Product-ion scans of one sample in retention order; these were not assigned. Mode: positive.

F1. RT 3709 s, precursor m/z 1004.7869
M/Z rel_int
343.1341 14.0
375.2870 11.9
402.1225 16.5
427.4867 12.4
437.1963 27.0
551.5919 19.5
603.6791 13.8
615.6098 14.1
661.5209 17.8
723.6206 41.7
727.3030 16.9
773.8987 14.6
810.7173 15.7
818.8596 12.0
833.0358 11.8
836.7861 16.3
858.9670 13.3
869.8075 12.0
892.7939 15.4
895.9191 24.2
905.9457 19.1
921.6088 16.8
922.8097 17.1
924.0248 42.9
928.9270 16.4
941.8276 58.7
944.7745 29.8
950.9410 12.8
951.8539 20.5
959.8311 13.1
960.9420 12.3
962.8745 14.4
969.9781 16.4
975.5967 18.0
986.8303 100.0
987.6738 28.7

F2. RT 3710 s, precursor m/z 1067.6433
M/Z rel_int
99.9395 5.8
787.3294 19.4
843.3935 91.2
899.4558 100.0
955.5183 94.3
1011.5799 15.5

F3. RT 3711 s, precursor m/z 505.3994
M/Z rel_int
136.9598 4.0
174.0355 4.6
191.1085 5.9
221.1552 5.9
253.1162 5.1
281.1399 23.1
282.0086 10.0
283.0803 59.1
284.1785 5.4
295.2103 4.4
301.2183 5.8
343.0450 9.9
348.2092 4.8
356.9590 4.8
401.2567 4.1
416.4653 6.9
417.2406 18.2
418.2239 5.5
435.4833 9.0
442.4486 9.6
445.4009 17.0
447.3414 19.9
460.0827 56.1
461.4093 4.7
463.3718 5.9
470.3721 6.2
487.4895 100.0
488.4649 23.6
489.1830 9.3
496.4113 4.0
497.4326 4.3

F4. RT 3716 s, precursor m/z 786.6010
M/Z rel_int
183.9921 100.0
602.5480 5.5
645.6149 8.8
725.8531 4.5
726.6648 32.4
727.5703 18.3
731.3273 70.7
768.6901 7.7

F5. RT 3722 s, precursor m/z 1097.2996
M/Z rel_int
328.1056 8.7
461.2232 7.4
549.2534 7.6
605.5367 11.0
608.7161 21.7
627.6638 8.6
643.4541 8.9
673.7408 9.3
682.0433 9.2
711.6219 13.0
759.6534 11.6
767.6490 7.3
786.6333 8.1
788.6123 24.9
809.8475 8.9
835.8472 18.0
836.7814 18.4
865.7307 7.9
877.6927 9.9
888.8322 8.9
892.6144 8.3
936.7642 9.7
938.1691 7.9
949.9767 7.9
1035.9132 8.3
1038.1477 13.9
1038.9443 23.7
1040.0568 18.0
1041.6716 53.4
1042.4950 16.3
1052.9313 8.2
1062.7347 13.6
1079.9783 100.0
1081.0964 70.0
1081.9640 17.4
1089.6339 11.8

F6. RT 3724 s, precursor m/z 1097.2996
M/Z rel_int
486.2837 6.2
607.4810 37.0
608.5904 22.0
609.4860 13.2
769.5449 6.3
772.1088 12.4
810.8458 9.5
835.7792 16.3
836.7350 8.2
852.5305 7.1
858.5975 15.7
869.9694 6.5
881.0983 9.7
911.0385 6.0
917.4255 5.6
935.7343 32.6
969.6334 7.6
979.8812 8.3
985.7020 8.4
1002.0991 8.1
1006.0593 9.3
1010.0212 11.4
1015.9136 11.3
1022.9679 8.4
1026.1372 7.9
1034.2463 12.2
1037.5851 27.2
1038.7168 15.0
1040.7618 100.0
1041.6655 53.8
1051.5724 14.2
1061.0842 8.4
1062.2729 6.9
1079.0978 57.6
1079.9103 44.7
1080.8986 19.1

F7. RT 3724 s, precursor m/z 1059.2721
M/Z rel_int
251.0150 16.6
267.0234 39.8
267.9899 19.3
269.0479 24.4
281.0119 54.6
282.0878 29.8
325.9948 14.9
327.1159 17.1
340.9928 44.8
342.0313 31.4
342.9930 37.0
355.0662 90.3
356.0729 74.0
357.0177 48.1
358.0984 19.1
371.1453 100.0
372.0774 95.0
373.0941 61.8
374.1155 19.0
429.1083 40.7
430.1722 34.2
431.0560 23.6
432.1366 26.8
445.1315 56.5
446.1443 63.1
447.1765 64.8
448.1515 30.7
461.4403 16.1
505.2312 14.9
521.2516 25.3
575.5575 57.4
577.5856 85.7
603.5720 53.4
995.9492 15.8
999.5565 15.5
1041.0101 33.3

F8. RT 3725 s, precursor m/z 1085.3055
M/Z rel_int
252.0286 15.2
267.0174 30.1
281.0636 56.8
282.0036 14.7
341.0336 50.1
342.1118 15.5
355.0549 88.8
356.0491 58.9
371.1069 94.1
372.1016 56.6
429.1441 54.3
430.1025 22.7
445.1506 98.2
446.1997 52.2
461.3140 23.8
503.2217 19.9
504.1359 28.7
520.2971 28.4
577.4936 17.8
603.7402 56.1
605.6036 20.9
629.4879 20.4
647.5571 21.2
725.5487 12.7
800.6704 19.3
832.9756 13.0
997.3892 13.6
998.3254 12.9
1012.8436 15.1
1024.6063 14.5
1025.7495 14.2
1026.6332 19.1
1040.0172 21.8
1066.9906 100.0
1067.9297 54.7
1068.9747 14.0

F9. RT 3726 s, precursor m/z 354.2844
M/Z rel_int
103.0605 100.0
175.0346 71.1
266.9524 8.7
336.3394 6.3
337.2072 33.4

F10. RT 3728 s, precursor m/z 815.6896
M/Z rel_int
184.0427 100.0
184.9851 23.4
185.9995 8.6
796.7485 6.0
797.7101 23.0

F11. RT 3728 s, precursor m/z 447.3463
M/Z rel_int
85.0799 14.9
99.0925 13.4
141.0549 71.3
148.9483 5.0
289.0470 100.0
307.1758 28.8
431.1415 4.8

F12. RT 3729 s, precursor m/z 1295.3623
M/Z rel_int
342.2354 6.9
355.1136 18.1
356.2023 5.3
429.1731 22.4
430.0399 4.2
503.1363 11.1
889.2844 6.2
1021.9347 6.2
1037.4203 4.0
1222.0533 4.7
1259.4430 4.9
1260.2722 19.7
1261.3577 100.0
1266.3380 5.1
1278.6111 13.0

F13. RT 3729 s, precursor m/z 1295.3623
M/Z rel_int
281.0433 4.8
295.0886 8.6
324.9027 4.3
340.9625 11.4
355.0364 12.0
356.1285 11.9
371.1770 4.2
429.1713 8.2
430.2863 23.5
504.0265 5.7
628.2358 6.1
835.9852 5.1
905.3035 4.7
1020.8563 6.1
1089.0424 8.8
1244.5819 5.5
1257.1655 6.6
1257.7711 6.6
1259.2217 32.6
1260.2825 100.0

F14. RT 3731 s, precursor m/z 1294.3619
M/Z rel_int
281.0792 14.3
325.0161 6.8
355.1266 36.4
370.9796 5.5
429.1270 40.5
429.9518 4.1
445.1369 9.4
503.3472 14.2
577.4750 10.1
606.5612 11.2
684.3364 7.6
789.6969 4.7
804.6981 10.3
1037.3406 8.9
1183.1349 8.0
1232.3274 8.4
1249.5319 5.4
1257.7338 6.7
1258.7913 12.8
1259.4050 100.0
1276.1299 5.0

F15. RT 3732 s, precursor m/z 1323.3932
M/Z rel_int
281.0588 44.7
282.0974 11.2
295.0156 4.7
341.3267 49.6
342.0708 15.6
342.9564 8.9
355.1400 100.0
356.2914 14.2
357.1676 22.8
371.0810 21.3
372.0496 13.7
429.1068 33.8
430.1484 65.1
431.2388 18.4
445.2898 13.1
447.3941 10.5
503.7509 38.5
505.2626 33.3
519.0508 20.9
520.3480 17.5
576.8845 18.6
726.2183 9.2
788.4525 13.8
891.3641 21.5
1259.9698 17.8
1261.2522 76.9
1293.2310 17.4

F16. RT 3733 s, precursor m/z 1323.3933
M/Z rel_int
281.0557 6.6
325.8766 4.6
341.0162 33.1
342.0213 9.2
355.0821 66.8
356.1323 19.6
359.0374 8.0
371.2153 21.4
416.0287 12.9
429.1492 18.3
430.1677 8.6
445.2868 16.0
446.2504 13.3
503.1229 22.7
504.3436 39.2
578.1230 7.0
726.2095 6.4
890.2943 10.3
1038.4709 9.1
1253.1384 8.3
1259.2775 14.4
1260.3763 100.0
1263.1342 8.3
1304.8099 11.4
1305.9650 7.5

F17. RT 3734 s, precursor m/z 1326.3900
M/Z rel_int
281.0790 8.5
282.1367 10.3
284.1030 10.4
326.9784 4.7
342.0623 7.7
343.9872 7.8
355.0465 44.0
356.1602 13.7
357.1621 42.1
371.1089 4.9
429.1779 35.3
430.2904 4.4
431.1569 21.5
433.0888 9.9
447.2980 7.1
503.1399 10.4
504.0422 10.1
505.0663 15.3
506.2416 18.3
507.0839 10.7
577.2238 4.2
578.9954 8.0
671.0739 6.5
801.0347 8.3
842.3253 6.3
877.4780 5.1
1160.2905 12.8
1246.7697 4.4
1263.4069 100.0

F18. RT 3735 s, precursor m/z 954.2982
M/Z rel_int
163.0608 4.2
237.0789 100.0
238.0797 20.9
239.0754 16.1
311.0975 4.0

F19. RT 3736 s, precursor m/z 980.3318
M/Z rel_int
313.2752 4.1
341.0684 4.8
355.0623 16.3
370.2845 4.7
414.9698 4.8
429.3011 7.4
503.1171 28.1
602.3925 4.6
716.9786 7.4
743.6530 5.5
747.6183 9.3
769.8986 7.5
809.9091 5.1
818.7296 11.6
850.4830 5.8
902.4456 16.4
903.3445 100.0
904.4086 8.2
936.0779 5.2
944.5531 8.5
962.0157 17.2
962.8848 11.2

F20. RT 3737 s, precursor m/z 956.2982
M/Z rel_int
137.8804 5.0
198.7903 6.2
237.0790 100.0
238.0795 40.2
239.0755 52.4
299.2288 5.4
344.0590 4.3
344.7148 4.4
354.2929 6.5
473.2774 4.4
772.7161 5.2
826.9681 6.1
903.8604 4.4
953.1082 5.2

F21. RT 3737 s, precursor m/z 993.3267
M/Z rel_int
305.3312 18.8
340.2748 17.0
365.2877 15.5
386.2769 22.3
389.4011 18.2
411.3978 22.5
415.2474 12.3
418.2209 28.1
430.2407 24.3
573.3455 15.9
624.0781 20.6
633.4824 18.2
654.1037 20.8
655.6715 16.3
678.3792 15.8
719.6696 24.6
731.2452 28.2
758.5784 13.8
772.5929 29.0
785.5585 16.7
787.2289 18.5
810.8291 53.8
813.1417 34.8
820.5574 24.2
835.9880 41.9
868.0629 13.7
869.7833 67.6
879.9218 39.9
893.7972 16.6
908.7528 34.2
919.8202 21.5
933.6898 12.9
935.8550 13.1
957.8264 21.5
975.0225 73.2
975.9375 100.0

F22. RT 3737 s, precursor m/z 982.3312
M/Z rel_int
357.0249 5.8
431.1260 6.7
437.2897 8.1
503.2833 7.0
679.6733 9.1
696.6024 7.2
697.6405 6.8
704.5898 7.6
725.5748 8.3
766.6400 11.0
815.5494 6.5
835.8995 46.2
836.6403 22.3
880.8820 4.6
904.3358 19.5
905.3954 100.0
906.2809 10.6
909.9164 7.3
919.9586 5.9
921.7698 5.3
925.3674 4.7
932.7368 6.2
937.7705 5.2
965.1217 12.3
965.7377 6.9

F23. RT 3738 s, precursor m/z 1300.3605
M/Z rel_int
112.9088 11.7
112.9120 11.1
170.2077 17.1
254.8510 13.4
254.8622 14.2
350.8956 17.3
354.2761 14.0
393.2332 18.7
410.9634 15.8
438.1616 16.0
519.9366 18.2
547.7231 17.3
567.1915 15.8
661.1133 19.6
718.6514 14.7
801.4259 16.0
865.9041 19.9
1101.8289 16.2
1233.4417 15.7
1236.6750 49.7
1259.1978 18.2
1260.8940 43.5
1263.1019 23.3
1297.1467 100.0

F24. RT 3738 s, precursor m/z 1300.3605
M/Z rel_int
341.1060 20.0
1240.2172 36.0
1264.7218 43.8
1265.3760 100.0

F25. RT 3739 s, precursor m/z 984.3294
M/Z rel_int
281.1121 9.3
342.1072 14.9
357.0686 9.4
370.8839 4.4
380.3575 15.6
429.2875 17.1
430.1089 9.4
433.2438 10.7
462.2944 7.5
491.1530 19.8
504.0050 7.7
565.4750 17.4
581.2505 13.7
644.3822 11.3
681.1440 6.2
685.2172 8.6
728.7249 13.0
755.8448 11.6
780.5310 16.8
835.7233 8.3
838.6384 17.5
841.9866 5.6
852.2354 6.2
896.9948 17.0
907.3295 100.0
919.9126 14.5
922.0311 51.8
925.6461 8.0
938.2345 7.8
952.6493 7.6
954.2776 8.2
965.8303 9.5
967.3431 19.8

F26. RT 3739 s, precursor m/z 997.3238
M/Z rel_int
223.0612 6.1
237.2791 18.4
254.1380 6.0
285.2347 6.3
311.0350 5.7
387.3041 4.0
389.3244 13.0
415.4232 5.3
428.7920 5.8
433.3170 5.6
491.1511 4.1
520.1329 6.2
544.3815 10.7
652.2978 9.6
682.6356 5.2
809.8318 8.1
810.8652 22.1
813.7482 55.4
814.8339 29.8
835.8151 100.0
849.6641 6.5
920.2596 37.5
937.5714 13.6
947.4077 9.3
948.2772 23.9
952.9899 20.4
965.4514 5.8
978.8774 13.8
979.9556 12.0

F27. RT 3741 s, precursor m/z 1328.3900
M/Z rel_int
326.0002 33.7
326.9878 25.8
356.0840 45.2
357.1624 44.2
360.1483 42.3
429.1374 5.2
430.0766 58.0
431.2056 100.0
432.3625 35.4
433.1013 32.5
450.0521 21.6
503.2057 30.5
677.3268 26.9
938.0472 31.9
1189.0414 35.0
1252.2888 21.0
1265.5509 63.5
1281.0398 39.1
1292.7139 27.0
1309.6454 25.2
1310.4592 63.3
1311.6833 14.3

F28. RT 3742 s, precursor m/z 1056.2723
M/Z rel_int
250.9802 6.8
267.0582 35.5
268.0194 14.5
268.9266 5.9
281.1284 31.6
282.1456 10.3
325.0456 11.6
326.0491 11.8
327.0504 5.3
341.1444 52.1
342.0006 30.8
355.0969 89.2
356.0890 57.5
371.0991 100.0
372.1364 56.3
402.3750 4.2
429.1234 53.7
430.1953 43.1
445.2655 73.0
446.1431 39.8
503.2072 16.4
504.2864 5.5
519.1860 18.1
520.2838 15.6
775.6404 5.7
1039.1874 6.2
1039.8198 8.9

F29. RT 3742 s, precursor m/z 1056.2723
M/Z rel_int
250.9590 14.9
265.0569 7.0
266.9753 22.2
281.1520 32.0
297.1479 4.1
325.0178 11.7
341.0060 57.9
355.0809 100.0
371.1169 79.1
429.1349 47.1
445.1428 64.9
503.2098 13.0
519.1396 19.3
593.2294 5.8
1038.1113 6.6
1039.2223 4.5

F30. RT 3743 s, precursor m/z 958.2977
M/Z rel_int
136.1823 10.8
138.1118 9.8
154.1295 11.3
190.0349 11.6
191.0176 11.1
197.1851 10.8
237.0787 100.0
238.0794 42.0
239.0756 89.1
240.0754 35.0
254.8206 13.4
392.2050 12.2
449.2853 10.9
464.2993 11.0
715.1715 11.0
901.4645 26.4
902.4670 14.2

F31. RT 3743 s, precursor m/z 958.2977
M/Z rel_int
238.0665 4.1
239.0038 5.8
908.4220 14.3
909.2559 100.0

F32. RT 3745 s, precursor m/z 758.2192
M/Z rel_int
147.0658 5.3
149.0450 72.4
167.0555 15.6
184.0733 28.7
221.0845 45.3
225.0431 35.1
239.0950 21.4
281.0515 79.0
285.0099 16.5
299.0621 100.0
326.9657 7.3
341.0183 49.6
344.9767 22.4
355.0702 40.4
359.0290 73.7
400.9853 4.0
415.0372 48.8
429.0891 12.4
475.0040 5.0

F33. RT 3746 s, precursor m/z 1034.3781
M/Z rel_int
295.3303 23.9
389.9857 23.8
415.3763 22.0
425.0896 23.3
433.3138 34.7
435.0198 20.3
459.2846 100.0
461.3867 85.1
471.2619 33.7
506.5631 28.7
551.6736 31.2
613.6259 25.0
649.7246 22.1
723.6423 26.3
746.0353 20.4
761.1281 30.8
800.9407 31.2
815.6287 27.2
837.8555 20.3
875.8776 21.5
888.8600 32.0
895.5930 21.3
897.9679 28.8
900.3210 54.4
906.9248 22.2
938.6316 37.6
944.8784 26.2
953.9198 32.4
955.1472 28.2
972.1056 23.8
975.0609 49.5
975.7072 85.9
976.6224 48.1
992.8888 41.2
1017.0028 26.8
1017.9155 80.9

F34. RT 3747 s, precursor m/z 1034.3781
M/Z rel_int
286.2628 15.2
365.2830 14.2
457.8497 18.1
579.6749 17.4
657.8234 13.0
668.8534 21.4
673.5165 14.8
687.7191 15.3
756.6904 16.3
778.6074 14.0
799.8508 23.7
816.5563 36.9
834.6132 13.4
835.9325 17.2
840.7625 12.9
862.8652 17.5
870.0383 12.1
880.8339 22.7
902.1343 17.4
916.7805 19.2
921.8806 24.4
923.5269 13.6
931.6190 16.6
945.6650 13.6
949.6843 24.9
960.3947 20.3
970.3909 25.1
971.2506 23.3
971.9070 15.0
973.6282 27.5
974.3584 24.5
975.0280 15.4
978.7321 20.5
991.6272 13.6
1015.8718 100.0
1016.9779 69.2

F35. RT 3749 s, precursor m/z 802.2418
M/Z rel_int
183.9643 100.0
184.8552 6.2
355.1025 4.2
371.1551 6.9
639.6442 4.5
659.6106 4.1
660.6185 45.2
661.5962 16.5
678.7257 6.5
679.6577 4.6
742.6176 4.7
758.5172 4.4
759.5364 46.5
783.8262 9.7
784.6724 4.9

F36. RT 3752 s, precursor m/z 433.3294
M/Z rel_int
85.1112 36.8
99.0597 15.0
127.0285 51.1
141.0745 65.3
148.9562 15.6
210.9177 4.2
274.2768 7.3
275.0739 92.2
289.0643 100.0
293.1258 25.3
307.1410 27.6
318.9371 6.7
320.8452 49.3
322.8739 45.4
343.0085 14.8
343.9828 9.7
344.9756 28.6
415.3112 19.0
416.2368 6.1
424.8651 12.3

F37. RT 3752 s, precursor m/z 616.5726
M/Z rel_int
250.2528 10.8
262.2530 100.0
280.2635 19.3

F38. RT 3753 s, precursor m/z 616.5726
M/Z rel_int
262.1960 72.1
280.2105 6.3
586.6509 14.5
598.6282 100.0
599.5364 10.3

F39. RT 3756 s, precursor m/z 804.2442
M/Z rel_int
183.9847 100.0
184.9669 12.4
355.1073 7.2
357.0180 4.5
371.0333 5.5
372.0522 4.3
373.1368 4.5
385.3112 31.1
420.2758 94.0
421.2738 4.4
619.6814 6.8
662.5854 13.4
663.5414 12.8
679.6340 8.1
680.6364 7.5
681.7177 7.6
727.2065 8.0
741.9105 4.6
743.5133 6.3
744.6481 15.1
745.5708 39.3
755.1705 18.6
759.8560 4.6
760.6169 33.7
761.5547 68.0
767.9296 4.2
769.2109 6.0
785.6194 9.2
786.6387 27.1
787.6471 4.2

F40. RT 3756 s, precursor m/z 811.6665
M/Z rel_int
183.9761 18.8
627.6066 5.0
670.6638 5.8
750.7838 8.8
751.6322 100.0
752.5519 52.7

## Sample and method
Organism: Mus musculus
Mass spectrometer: LTQ Orbitrap Velos Pro
Preparation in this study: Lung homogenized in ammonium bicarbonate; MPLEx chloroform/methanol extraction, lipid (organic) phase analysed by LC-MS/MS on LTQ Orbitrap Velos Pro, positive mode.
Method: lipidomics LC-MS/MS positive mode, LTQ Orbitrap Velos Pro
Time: 4 days
Material: lung
Project: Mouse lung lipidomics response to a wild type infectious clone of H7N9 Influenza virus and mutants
